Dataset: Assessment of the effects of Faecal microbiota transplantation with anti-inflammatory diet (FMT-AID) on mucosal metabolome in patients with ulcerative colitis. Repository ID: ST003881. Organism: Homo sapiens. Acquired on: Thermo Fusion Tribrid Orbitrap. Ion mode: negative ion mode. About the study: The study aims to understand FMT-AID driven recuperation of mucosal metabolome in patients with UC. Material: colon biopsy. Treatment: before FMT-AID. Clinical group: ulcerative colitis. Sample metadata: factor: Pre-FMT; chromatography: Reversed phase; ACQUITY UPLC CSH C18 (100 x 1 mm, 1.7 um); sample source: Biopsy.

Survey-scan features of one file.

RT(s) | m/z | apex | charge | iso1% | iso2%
166 | 101.0050 | 8.4e3 | - | - | -
166 | 85.0293 | 6.0e3 | - | - | -
166 | 113.0606 | 5.6e3 | - | - | -
168 | 186.9037 | 2.8e4 | - | - | -
168 | 251.9383 | 1.1e4 | - | - | -
168 | 309.9981 | 8.3e3 | - | - | -
168 | 325.9013 | 7.8e3 | - | - | -
168 | 102.9332 | 7.8e3 | - | - | -
168 | 168.0301 | 6.3e3 | - | - | -
168 | 202.9158 | 6.2e3 | - | - | -
170 | 198.9364 | 5.9e4 | - | - | -
170 | 242.0106 | 3.3e4 | - | - | -
170 | 461.9787 | 1.3e4 | - | - | -
170 | 143.0712 | 1.3e4 | - | - | -
170 | 143.9326 | 1.1e4 | - | - | -
170 | 73.9704 | 1.1e4 | - | - | -
170 | 420.8414 | 5.8e3 | - | - | -
170 | 145.9416 | 5.5e3 | - | - | -
171 | 91.0131 | 4.0e4 | - | - | -
171 | 174.0230 | 3.5e4 | - | - | -
171 | 205.9327 | 1.5e4 | - | - | -
171 | 150.0262 | 8.9e3 | - | - | -
171 | 421.8838 | 8.0e3 | - | - | -
171 | 155.8740 | 8.0e3 | - | - | -
171 | 135.9019 | 7.5e3 | - | - | -
171 | 199.9363 | 6.8e3 | - | - | -
173 | 98.9557 | 3.8e4 | - | - | -
173 | 267.1211 | 1.1e4 | - | - | -
173 | 281.9502 | 9.2e3 | - | - | -
173 | 303.9812 | 9.1e3 | - | - | -
173 | 406.9915 | 8.8e3 | - | - | -
173 | 418.0596 | 8.7e3 | - | - | -
173 | 184.9930 | 5.5e3 | - | - | -
173 | 112.0515 | 5.2e3 | - | - | -
175 | 303.0836 | 7.4e4 | 1 | 16 | -
175 | 411.9962 | 5.2e4 | - | - | -
175 | 326.0567 | 2.1e4 | - | - | -
175 | 285.0731 | 1.7e4 | - | - | -
175 | 325.0655 | 1.5e4 | - | - | -
175 | 471.0360 | 1.2e4 | - | - | -
175 | 318.0613 | 1.2e4 | - | - | -
175 | 313.0791 | 1.1e4 | - | - | -
175 | 130.0331 | 1.1e4 | - | - | -
175 | 442.1041 | 9.7e3 | - | - | -
175 | 412.0425 | 8.8e3 | - | - | -
175 | 385.8679 | 6.2e3 | - | - | -
177 | 190.9284 | 6.8e4 | - | - | -
177 | 403.0485 | 5.3e4 | - | - | -
177 | 350.0720 | 4.7e4 | - | - | -
177 | 365.0411 | 3.8e4 | - | - | -
177 | 268.0711 | 3.8e4 | - | - | -
177 | 267.0820 | 2.1e4 | - | - | -
177 | 171.0274 | 2.0e4 | - | - | -
177 | 465.0190 | 1.7e4 | - | - | -
177 | 550.1655 | 1.3e4 | - | - | -
177 | 380.0517 | 1.1e4 | - | - | -
177 | 180.9125 | 9.6e3 | - | - | -
177 | 427.0071 | 9.3e3 | - | - | -
177 | 533.0065 | 8.1e3 | - | - | -
177 | 97.9593 | 7.0e3 | - | - | -
177 | 127.0035 | 6.8e3 | - | - | -
177 | 384.9356 | 5.2e3 | - | - | -
178 | 105.0171 | 3.9e4 | - | - | -
178 | 328.0901 | 3.1e4 | - | - | -
178 | 365.0505 | 2.8e4 | - | - | -
178 | 325.0323 | 1.9e4 | - | - | -
178 | 387.0231 | 1.6e4 | - | - | -
178 | 336.0598 | 1.3e4 | - | - | -
178 | 102.9486 | 8.7e3 | - | - | -
178 | 415.0043 | 8.2e3 | - | - | -
178 | 357.1054 | 7.9e3 | - | - | -
178 | 286.9699 | 5.6e3 | - | - | -
180 | 303.0500 | 7.7e4 | 1 | 12 | 33
180 | 397.0315 | 5.4e4 | - | - | -
180 | 535.1546 | 3.6e4 | - | - | -
180 | 173.5393 | 3.3e4 | - | - | -
180 | 142.9961 | 2.8e4 | - | - | -
180 | 267.0648 | 1.9e4 | - | - | -
180 | 385.0096 | 1.8e4 | - | - | -
180 | 479.9836 | 1.4e4 | - | - | -
180 | 291.8652 | 1.3e4 | - | - | -
180 | 343.0897 | 8.9e3 | - | - | -
180 | 366.9989 | 8.5e3 | - | - | -
180 | 370.0030 | 8.2e3 | - | - | -
180 | 283.9135 | 7.6e3 | - | - | -
180 | 352.0513 | 7.3e3 | - | - | -
182 | 340.9932 | 1.1e4 | - | - | -
182 | 197.9402 | 8.1e3 | - | - | -
182 | 170.9414 | 8.1e3 | - | - | -
182 | 290.9674 | 7.8e3 | - | - | -
182 | 336.8908 | 6.3e3 | - | - | -
184 | 299.9192 | 7.5e3 | - | - | -
184 | 165.0403 | 6.9e3 | - | - | -
186 | 330.0694 | 4.9e4 | 1 | 16 | -
186 | 160.8926 | 1.3e4 | - | - | -
186 | 123.9463 | 8.9e3 | - | - | -
186 | 257.0781 | 8.2e3 | - | - | -
186 | 277.8769 | 6.8e3 | - | - | -
186 | 168.0302 | 6.8e3 | - | - | -
187 | 161.0454 | 8.7e4 | 1 | 8 | -
